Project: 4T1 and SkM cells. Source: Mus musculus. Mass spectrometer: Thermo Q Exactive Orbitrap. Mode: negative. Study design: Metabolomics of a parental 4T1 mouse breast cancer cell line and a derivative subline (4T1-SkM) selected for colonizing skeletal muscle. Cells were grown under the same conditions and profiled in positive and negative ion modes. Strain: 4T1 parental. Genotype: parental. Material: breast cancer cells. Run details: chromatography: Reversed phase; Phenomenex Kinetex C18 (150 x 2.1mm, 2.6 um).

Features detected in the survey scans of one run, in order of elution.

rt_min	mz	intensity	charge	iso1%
0.04	114.006	2.5e3	-	-
0.05	152.034	3.4e3	-	-
0.07	96.976	1.9e4	-	-
0.07	142.086	3.7e3	-	-
0.07	124.000	3.4e3	-	-
0.07	198.051	3.2e3	-	-
0.07	158.949	2.7e3	-	-
0.09	138.018	4.8e3	-	-
0.09	86.006	3.4e3	-	-
0.09	146.071	2.4e3	-	-
0.10	136.898	4.4e3	-	-
0.10	141.049	3.7e3	-	-
0.10	102.026	2.9e3	-	-
0.10	138.986	2.3e3	-	-
0.13	155.056	2.7e3	-	-
0.14	212.067	2.9e3	-	-
0.15	140.045	5.6e4	-	-
0.15	145.051	7.3e3	-	-
0.15	192.077	3.2e3	-	-
0.15	163.039	3.1e3	-	-
0.15	112.022	2.2e3	-	-
0.15	208.104	2.1e3	-	-
0.16	138.055	4.0e3	-	-
0.16	185.092	3.6e3	-	-
0.16	104.010	2.9e3	-	-
0.17	92.927	3.0e3	-	-
0.17	172.072	2.8e3	-	-
0.17	209.004	2.6e3	-	-
0.18	118.941	4.6e3	-	-
0.18	109.014	3.3e3	-	-
0.19	227.041	3.1e3	-	-
0.19	142.011	2.4e3	-	-
0.19	357.156	3.0e3	-	-
0.19	149.023	3.0e3	-	-
0.19	145.922	2.2e3	-	-
0.21	154.974	4.0e3	-	-
0.21	130.013	3.7e3	-	-
0.21	132.019	2.7e3	-	-
0.21	122.966	2.7e3	-	-
0.22	91.029	7.7e4	-	-
0.22	93.008	1.4e4	-	-
0.22	129.018	4.6e3	-	-
0.22	139.061	3.0e3	-	-
0.23	101.023	6.3e4	1	4
0.23	96.959	4.4e4	-	-
0.23	157.920	3.6e3	-	-
0.23	129.066	2.9e3	-	-
0.23	150.961	2.5e3	-	-
0.24	90.018	5.2e4	-	-
0.24	96.976	1.7e4	-	-
0.24	150.066	1.5e4	-	-
0.24	99.007	1.1e4	-	-
0.24	130.013	4.9e3	-	-
0.24	208.072	3.3e3	-	-
0.24	123.044	3.1e3	-	-
0.25	145.061	3.6e3	-	-
0.25	167.070	3.1e3	-	-
0.25	173.046	2.9e3	-	-
0.25	214.859	2.7e3	-	-
0.25	165.006	2.2e3	-	-
0.25	100.998	5.0e3	-	-
0.25	135.066	3.5e3	-	-
0.25	155.081	3.2e3	-	-
0.26	134.024	3.1e3	-	-
0.26	233.046	2.9e3	-	-
0.26	234.975	2.7e3	-	-
0.27	98.972	3.5e3	-	-
0.27	185.056	3.4e3	-	-
0.27	129.016	3.3e3	-	-
0.27	157.068	2.9e3	-	-
0.28	93.008	1.5e4	-	-
0.28	377.005	3.9e3	-	-
0.28	174.051	3.4e3	-	-
0.28	98.954	3.2e3	-	-
0.29	91.029	7.8e4	-	-
0.29	150.066	1.5e4	-	-
0.29	153.041	4.1e3	-	-
0.29	96.044	3.5e3	-	-
0.29	160.035	3.3e3	-	-
0.29	124.000	2.8e3	-	-
0.29	136.990	2.7e3	-	-
0.30	145.051	8.1e3	-	-
0.30	136.898	3.4e3	-	-
0.30	227.165	2.9e3	-	-
0.31	252.103	3.6e3	-	-
0.31	214.083	3.0e3	-	-
0.31	221.085	2.4e3	-	-
0.31	200.944	1.9e3	-	-
0.31	116.047	2.5e3	-	-
0.32	188.022	2.7e3	-	-
0.33	99.924	1.2e4	-	-
0.33	114.989	3.6e3	-	-
0.33	196.928	3.3e3	-	-
0.34	343.140	4.2e3	-	-
0.34	76.957	4.0e3	-	-
0.34	183.138	3.6e3	-	-
0.34	161.011	3.6e3	-	-
0.34	116.042	3.5e3	-	-
0.34	86.006	2.9e3	-	-
0.35	96.976	1.5e4	-	-
0.35	138.018	5.1e3	-	-
0.35	157.024	3.1e3	-	-
0.35	142.011	3.0e3	-	-
0.35	201.113	3.0e3	-	-
0.35	220.960	2.6e3	-	-
0.35	146.965	2.4e3	-	-
0.36	100.998	1.2e4	-	-
0.36	130.013	3.7e3	-	-
0.37	183.077	3.1e3	-	-
0.37	174.051	3.0e3	-	-
0.37	212.067	2.8e3	-	-
0.37	104.952	2.6e3	-	-
0.38	108.055	3.4e3	-	-
0.38	91.029	6.0e4	-	-
0.38	216.013	3.7e3	-	-
0.38	212.960	3.4e3	-	-
0.38	186.938	2.7e3	-	-
0.39	153.021	4.0e3	-	-
0.39	180.925	2.9e3	-	-
0.40	129.018	4.0e3	-	-
0.40	102.063	3.9e3	-	-
0.40	180.077	3.6e3	-	-
0.40	244.874	3.3e3	-	-
0.40	138.909	2.5e3	-	-
0.40	136.990	2.5e3	-	-
0.41	127.995	2.8e3	-	-
0.41	122.966	2.7e3	-	-
0.41	172.061	1.9e3	-	-
0.42	98.972	3.2e3	-	-
0.42	130.956	2.9e3	-	-
0.42	125.054	2.8e3	-	-
0.43	145.050	7.3e3	-	-
0.43	136.898	3.8e3	-	-
0.43	144.074	3.5e3	-	-
0.43	152.034	2.9e3	-	-
0.44	173.046	2.7e3	-	-
0.44	114.006	2.6e3	-	-
0.44	179.071	2.6e3	-	-
0.44	142.011	2.5e3	-	-
0.44	192.077	2.4e3	-	-
0.44	155.081	3.1e3	-	-
0.44	232.965	3.1e3	-	-
0.44	158.949	2.6e3	-	-
0.44	98.972	2.5e3	-	-
0.44	135.066	2.2e3	-	-
0.45	147.019	3.7e3	-	-
0.45	220.960	3.6e3	-	-
0.45	235.100	3.5e3	-	-
0.45	157.068	2.3e3	-	-
0.45	116.979	2.3e3	-	-
0.46	125.928	3.0e3	-	-
0.46	184.076	2.7e3	-	-
0.47	118.926	3.1e4	-	-
0.47	99.924	1.3e4	-	-
0.47	129.018	3.5e3	-	-
0.47	207.088	2.6e3	-	-
0.47	171.047	2.5e3	-	-
0.48	96.976	1.4e4	-	-
0.48	157.005	3.1e3	-	-
0.48	156.077	2.6e3	-	-
0.50	130.013	4.5e3	-	-
0.50	112.026	4.4e3	-	-
0.50	234.975	4.3e3	-	-
0.50	338.989	9.1e3	-	-
0.50	118.941	3.8e3	-	-
0.50	157.920	3.8e3	-	-
0.50	104.952	2.6e3	-	-
0.51	96.959	7.5e4	-	-
0.51	101.023	6.0e4	-	-
0.51	90.018	5.9e4	-	-
0.51	305.069	1.4e4	-	-
0.51	168.077	3.5e3	-	-
0.51	235.973	3.4e3	-	-
0.51	98.954	3.4e3	-	-
0.51	134.071	2.4e3	-	-
0.52	91.029	7.1e4	-	-
0.52	565.048	2.8e4	-	-
0.52	606.075	2.5e4	-	-
0.52	302.533	2.0e4	-	-
0.52	482.961	9.9e3	-	-
0.52	426.022	8.1e3	-	-
0.52	150.055	3.3e3	-	-
0.53	216.853	6.2e4	-	-
0.53	136.961	3.6e4	-	-
0.53	214.939	2.7e4	-	-
0.53	402.995	1.5e4	-	-
0.53	236.887	1.1e4	-	-
0.53	180.951	9.6e3	-	-
0.53	158.943	8.2e3	-	-
0.53	275.089	5.8e3	-	-
0.54	118.950	1.7e4	-	-
0.54	388.945	7.0e3	-	-
0.54	178.972	7.3e4	-	-
0.54	336.887	4.4e4	-	-
0.54	434.864	4.0e4	-	-
0.54	188.980	2.7e4	-	-
0.54	175.946	2.0e4	-	-
0.54	247.057	1.3e4	-	-
0.54	261.073	7.6e3	-	-
0.56	294.872	5.9e4	-	-
